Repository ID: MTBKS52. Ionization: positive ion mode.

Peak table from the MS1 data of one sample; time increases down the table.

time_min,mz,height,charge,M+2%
11.20,542.321,8.0e1,-,-
11.20,141.963,7.7e1,-,-
11.20,241.887,3.9e1,-,-
11.20,287.624,2.4e1,-,-
11.20,113.019,2.0e1,-,-
11.20,289.643,1.2e1,-,-
11.20,127.973,5.1e0,-,-
11.21,115.969,3.9e1,-,-
11.22,139.993,4.8e1,-,-
11.22,115.965,3.1e1,-,-
11.23,112.516,2.5e1,-,-
11.24,128.956,5.0e1,-,-
11.24,619.261,4.0e1,-,-
11.24,521.152,1.1e1,-,-
11.24,610.252,1.1e1,-,-
11.24,410.174,8.1e0,-,-
11.24,259.890,8.1e0,-,-
11.24,489.214,6.5e0,-,-
11.24,110.519,6.5e0,-,-
11.25,184.984,3.7e1,-,-
11.25,171.998,9.6e0,-,-
11.26,534.353,1.0e1,-,-
11.26,141.007,1.4e1,-,-
11.26,507.246,7.1e0,-,-
11.26,245.873,6.1e0,-,-
11.26,523.973,5.9e0,-,-
11.27,354.274,7.0e1,-,-
11.27,101.505,7.8e0,-,-
11.28,112.522,1.9e1,-,-
11.29,515.333,1.5e1,-,-
11.30,558.167,6.1e1,-,-
11.31,506.253,4.2e1,-,-
11.31,127.966,6.1e0,-,-
11.31,701.381,1.9e1,-,-
11.32,527.237,1.1e2,-,-
11.32,139.986,3.6e1,-,-
11.32,111.518,2.9e1,-,-
11.32,101.068,1.2e1,-,-
11.33,497.314,9.4e1,-,-
11.33,696.397,1.0e1,-,-
11.34,335.260,6.3e1,-,-
11.34,982.551,3.7e1,-,-
11.34,471.197,2.0e1,-,-
11.35,578.234,1.3e1,-,-
11.36,337.275,8.1e1,-,-
11.36,130.969,3.8e1,-,-
11.36,571.186,1.5e1,-,-
11.37,542.330,6.4e1,-,-
11.37,412.197,2.3e1,-,-
11.37,574.274,1.8e1,-,-
11.37,137.976,1.2e1,-,-
11.37,141.966,8.3e1,-,-
11.37,983.600,2.2e1,-,-
11.37,562.198,1.0e1,-,-
11.38,287.630,2.2e1,-,-
11.39,130.965,2.8e1,-,-
11.39,184.080,1.2e1,-,-
11.39,566.221,9.1e0,-,-
11.40,112.959,1.5e1,-,-
11.40,560.345,1.4e1,-,-
11.42,460.281,2.7e1,-,-
11.42,110.520,6.1e0,-,-
11.42,111.982,2.0e1,-,-
11.42,639.188,6.0e0,-,-
11.43,538.314,8.1e1,-,-
11.43,141.966,7.9e1,-,-
11.44,139.988,5.2e1,-,-
11.45,527.245,9.1e1,-,-
11.47,128.952,4.1e1,-,-
11.47,241.888,2.5e1,-,-
11.47,112.514,1.9e1,-,-
11.48,335.264,6.7e1,-,-
11.48,596.321,3.9e1,-,-
11.48,243.216,2.1e1,-,-
11.48,101.067,1.1e1,-,-
11.48,487.231,5.7e1,-,-
11.48,184.990,3.7e1,-,-
11.48,506.247,2.6e1,-,-
11.48,545.776,1.8e1,-,-
11.49,1052.648,1.6e1,-,-
11.50,532.352,9.8e1,-,-
11.50,261.225,8.4e1,-,-
11.50,546.359,7.5e1,-,-
11.50,561.270,7.0e1,-,-
11.50,674.210,9.1e0,-,-
11.51,138.977,1.0e1,-,-
11.52,452.253,2.4e1,-,-
11.52,263.235,1.5e1,-,-
11.53,128.957,5.6e1,-,-
11.53,637.187,4.3e1,-,-
11.53,111.521,3.8e1,-,-
11.53,617.226,2.3e1,-,-
11.53,140.994,2.1e1,-,-
11.53,562.274,1.7e1,-,-
11.53,357.268,1.7e1,-,-
11.53,147.937,7.7e0,-,-
11.53,109.524,7.1e0,-,-
11.53,115.967,3.3e1,-,-
11.53,543.815,7.1e0,-,-
11.55,141.960,6.0e1,-,-
11.55,125.962,1.0e1,-,-
11.56,158.967,1.1e2,-,-
11.56,141.964,8.3e1,-,-
11.56,117.957,1.1e1,-,-
11.56,494.303,7.5e0,-,-
11.57,568.218,3.6e1,-,-
11.58,143.967,4.2e1,-,-
11.59,113.011,2.1e1,-,-
11.59,523.284,7.3e1,-,-
11.59,601.268,5.4e1,-,-
11.59,634.184,2.4e1,-,-
11.60,632.191,5.2e1,-,-
11.60,184.990,4.7e1,-,-
11.60,141.000,2.6e1,-,-
11.60,100.012,1.3e1,-,-
11.60,528.219,1.1e1,-,-
11.60,108.963,9.8e0,-,-
11.60,126.974,7.6e0,-,-
11.61,532.346,6.2e1,-,-
11.62,159.968,1.7e1,-,-
11.62,114.969,7.1e0,-,-
11.62,169.965,7.1e0,-,-
11.63,542.318,3.6e1,-,-
11.63,521.691,9.1e0,-,-
11.63,102.021,7.1e0,-,-
11.64,619.229,2.0e1,-,-
11.64,470.212,1.4e1,-,-
11.64,172.977,1.1e1,-,-
11.64,287.634,1.0e1,-,-
11.65,632.188,4.0e1,-,-
11.65,101.078,1.3e1,-,-
11.66,139.994,5.6e1,-,-
11.66,110.019,5.5e1,-,-
11.66,571.212,1.8e1,-,-
11.67,530.256,2.0e1,-,-
11.68,638.276,7.8e0,-,-
11.69,487.246,9.8e1,-,-
11.69,469.234,5.3e1,-,-
11.69,112.518,2.4e1,-,-
11.69,350.155,1.3e1,-,-
11.69,137.961,1.2e1,-,-
11.69,110.517,8.1e0,-,-
11.69,560.183,3.9e1,-,-
11.70,354.276,4.3e1,-,-
11.70,309.207,1.6e1,-,-
11.70,149.941,7.1e0,-,-
11.71,261.219,4.0e1,-,-
11.71,151.979,7.7e0,-,-
11.72,186.967,4.7e1,-,-
11.72,108.971,5.7e0,-,-
11.74,143.963,4.2e1,-,-
11.74,469.122,1.6e1,-,-
11.74,153.000,6.1e0,-,-
11.75,336.263,7.6e1,-,-
11.75,478.273,1.1e1,-,-
11.75,139.990,7.8e1,-,-
11.75,489.256,3.7e1,-,-
11.75,108.959,9.1e0,-,-
11.75,163.987,8.7e0,-,-
11.75,672.406,4.1e0,-,-
11.76,154.981,3.4e1,-,-
11.76,100.010,1.5e1,-,-
11.77,111.521,3.6e1,-,-
11.78,280.240,2.2e1,-,-
11.79,130.970,3.1e1,-,-
11.79,112.514,2.0e1,-,-
11.79,558.177,1.7e1,-,-
11.80,279.232,8.6e1,-,-
11.80,113.016,2.9e1,-,-
11.80,677.389,7.1e0,-,-
11.80,124.965,6.1e0,-,-
11.80,102.031,7.1e0,-,-
11.81,142.976,1.8e1,-,-
11.81,180.984,4.7e0,-,-
11.82,153.980,1.7e1,-,-
11.82,631.150,4.1e0,-,-
11.83,113.966,7.4e1,-,-
11.83,223.992,2.9e1,-,-
11.83,259.193,1.1e1,-,-
11.83,112.959,7.9e0,-,-
11.83,113.524,5.4e0,-,-
11.84,110.020,5.7e1,-,-
11.84,186.969,5.3e1,-,-
11.84,560.164,1.9e1,-,-
11.85,213.889,9.1e0,-,-
11.86,336.267,7.2e1,-,-
11.86,149.941,9.5e0,-,-
11.86,128.953,4.5e1,-,-
11.87,100.508,5.7e1,-,-
11.88,555.408,9.4e0,-,-
11.89,169.985,1.4e1,-,-
11.90,167.986,8.1e0,-,-
11.91,143.957,4.3e1,-,-
11.91,598.307,3.0e1,-,-
11.92,619.295,5.6e1,-,-
11.92,489.315,5.4e1,-,-
11.92,572.430,4.4e1,-,-
11.92,635.222,1.9e1,-,-
11.92,101.073,1.9e1,-,-
11.93,528.402,8.9e1,-,-
11.93,579.290,8.8e1,-,-
11.93,522.285,5.9e1,-,-
11.93,111.519,4.2e1,-,-
11.93,125.963,2.2e1,-,-
11.93,677.362,1.6e1,-,-
11.94,241.885,3.5e1,-,-
11.94,322.305,2.7e1,-,-
11.94,130.966,2.6e1,-,-
11.94,327.242,2.0e1,-,-
11.94,101.506,9.1e0,-,-
11.95,113.966,6.7e1,-,-
11.95,184.989,5.7e1,-,-
11.95,143.965,4.7e1,-,-
11.96,572.441,5.8e1,-,-
11.96,140.952,1.9e1,-,-
11.97,141.966,9.3e1,-,-
11.97,397.332,3.6e1,-,-
11.97,367.324,2.2e1,-,-
11.97,597.305,9.3e1,-,-
11.97,423.326,8.0e1,-,-
11.97,454.376,6.4e1,-,-
11.97,633.199,9.1e0,-,-
11.98,125.966,1.7e1,-,-
11.99,490.348,2.8e1,-,-
11.99,159.967,1.3e1,-,-
12.00,485.400,5.2e1,-,-
12.00,322.300,3.9e1,-,-
12.01,410.346,8.3e1,-,-
12.01,598.318,2.6e1,-,-
12.01,635.196,1.3e1,-,-
12.02,223.993,3.5e1,-,-
12.02,113.014,2.1e1,-,-
12.02,124.960,1.1e1,-,-
12.02,115.965,3.1e1,-,-
12.02,416.311,2.5e1,-,-
12.02,112.515,2.1e1,-,-
12.03,139.988,6.6e1,-,-
12.03,101.509,9.8e0,-,-
12.04,149.983,1.3e1,-,-
12.05,459.334,5.8e1,-,-
12.05,178.989,9.3e0,-,-
12.06,476.272,1.5e1,-,-
12.07,529.406,2.7e1,-,-
12.08,415.301,1.0e2,-,-
12.08,336.286,8.4e1,-,-
12.08,528.414,8.1e1,-,-
12.08,124.965,1.2e1,-,-
12.08,146.978,7.1e0,-,-
12.08,489.338,8.1e1,-,-
12.08,128.952,3.5e1,-,-
12.08,127.961,8.1e0,-,-
12.09,182.971,6.3e1,-,-
12.09,186.972,5.3e1,-,-
12.09,245.880,1.2e1,-,-
12.09,108.018,7.6e0,-,-
12.10,184.990,5.7e1,-,-
12.10,276.637,1.1e1,-,-
12.10,157.993,6.1e0,-,-
12.10,473.129,5.1e0,-,-
12.11,296.147,1.6e1,-,-
12.11,156.999,1.4e1,-,-
12.11,111.979,1.4e1,-,-
12.11,621.469,5.1e0,-,-
12.12,459.326,4.8e1,-,-
12.12,651.216,1.6e1,-,-
12.13,358.263,6.0e1,-,-
12.13,113.013,2.1e1,-,-
12.13,101.067,1.1e1,-,-
12.13,410.348,7.1e1,-,-
12.14,322.296,3.2e1,-,-
12.14,305.272,2.9e1,-,-
12.14,117.960,1.8e1,-,-
12.14,149.953,9.5e0,-,-
12.15,141.967,8.8e1,-,-
12.15,172.976,7.1e0,-,-
12.16,371.280,1.1e2,-,-
12.16,327.255,5.6e1,-,-
12.16,493.318,3.4e1,-,-
12.16,553.278,2.1e1,-,-
12.16,417.242,4.2e0,-,-
12.17,143.959,4.5e1,-,-
12.17,595.269,2.2e1,-,-
12.18,137.971,2.7e1,-,-
12.18,597.295,1.2e1,-,-
12.18,166.985,7.0e0,-,-
12.19,455.292,8.8e1,-,-
12.19,100.508,6.0e1,-,-
12.19,518.321,3.2e1,-,-
12.19,145.959,2.1e1,-,-
12.19,349.299,6.5e1,-,-
12.19,328.276,8.9e0,-,-
12.19,242.896,6.1e0,-,-
12.20,128.952,3.0e1,-,-
12.20,153.971,1.5e1,-,-
12.20,142.960,8.8e0,-,-
12.20,495.294,6.3e0,-,-
12.22,184.992,5.4e1,-,-
12.22,428.305,5.1e0,-,-
12.24,125.967,2.5e1,-,-
12.25,158.967,7.7e1,-,-
12.26,124.976,8.1e0,-,-
12.26,258.925,7.1e0,-,-
12.26,542.419,5.1e0,-,-
12.27,101.068,1.5e1,-,-
12.28,703.381,1.2e1,-,-
12.28,533.402,1.1e1,-,-
12.29,141.963,8.2e1,-,-
12.29,130.967,2.3e1,-,-
12.29,153.965,2.0e1,-,-
12.29,487.177,1.3e1,-,-
12.29,297.139,1.3e1,-,-
12.30,523.353,1.0e2,-,-
12.30,154.971,4.1e1,-,-
12.30,393.307,1.6e1,-,-
12.30,101.004,9.9e0,-,-
12.30,349.291,2.7e1,-,-
12.30,537.320,1.4e1,-,-
12.31,112.960,1.1e1,-,-
12.33,143.962,5.3e1,-,-
12.33,243.893,2.1e1,-,-
12.33,336.271,2.1e1,-,-
12.33,149.987,1.9e1,-,-
12.33,126.964,1.2e1,-,-
12.34,100.508,5.8e1,-,-
12.34,544.350,2.1e1,-,-
12.35,117.967,1.3e1,-,-
12.35,164.007,1.0e1,-,-
12.36,223.994,4.2e1,-,-
12.36,562.385,6.1e0,-,-
12.37,141.965,8.9e1,-,-
12.37,240.107,8.1e0,-,-
12.37,127.968,5.1e0,-,-
12.38,145.960,2.2e1,-,-
12.38,144.988,1.7e1,-,-
12.38,101.069,1.4e1,-,-
12.38,468.387,8.1e0,-,-
12.38,102.086,6.1e0,-,-
12.39,172.994,1.0e1,-,-
12.40,517.357,2.0e1,-,-
12.40,124.956,1.2e1,-,-
12.40,562.385,6.1e0,-,-
12.40,259.892,4.1e0,-,-
12.41,600.471,2.0e1,-,-
12.41,110.515,1.0e1,-,-
12.41,109.017,5.2e0,-,-
12.41,143.967,5.1e1,-,-
12.41,154.975,4.6e1,-,-
12.41,223.991,4.6e1,-,-
12.41,557.427,9.1e0,-,-
12.41,544.344,8.1e0,-,-
12.42,112.960,1.3e1,-,-
12.43,101.006,1.2e1,-,-
12.43,114.017,6.6e0,-,-
12.45,514.418,4.5e0,-,-
12.46,165.987,3.8e1,-,-
12.46,239.882,6.1e0,-,-
12.46,186.977,5.1e1,-,-
12.46,151.992,7.1e0,-,-
12.47,141.961,8.0e1,-,-
12.47,433.246,2.9e1,-,-
12.47,140.952,2.7e1,-,-
12.48,113.966,6.3e1,-,-
12.48,517.371,3.1e1,-,-
12.48,470.773,3.5e0,-,-
12.49,100.009,2.0e1,-,-
12.49,174.967,9.8e0,-,-
12.51,115.967,3.5e1,-,-
12.51,124.961,1.3e1,-,-
12.52,108.021,9.1e0,-,-
12.53,489.159,1.2e1,-,-
12.54,113.961,6.0e1,-,-
12.54,143.962,5.0e1,-,-
12.54,100.013,2.6e1,-,-
12.55,182.966,7.4e1,-,-
12.55,108.965,2.0e1,-,-
12.55,282.909,1.6e1,-,-
12.56,557.402,7.1e0,-,-
12.57,184.988,6.7e1,-,-
12.57,154.970,5.9e1,-,-
12.57,468.390,5.1e1,-,-
12.57,101.007,8.1e0,-,-
12.57,141.963,8.8e1,-,-
12.57,137.966,3.0e1,-,-
12.57,480.296,2.7e1,-,-
12.58,113.966,5.7e1,-,-
12.58,556.441,3.5e1,-,-
12.58,110.519,9.4e0,-,-
12.59,597.274,1.0e1,-,-
12.59,102.033,9.4e0,-,-
12.59,610.333,8.1e0,-,-
12.61,112.516,3.4e1,-,-
12.61,142.958,1.4e1,-,-
12.61,144.983,1.3e1,-,-
12.62,473.345,8.1e1,-,-
12.62,153.969,2.1e1,-,-
12.63,138.974,1.6e1,-,-
12.63,114.015,1.1e1,-,-
12.63,101.507,1.0e1,-,-
12.63,468.384,5.3e1,-,-
12.63,518.363,1.7e1,-,-
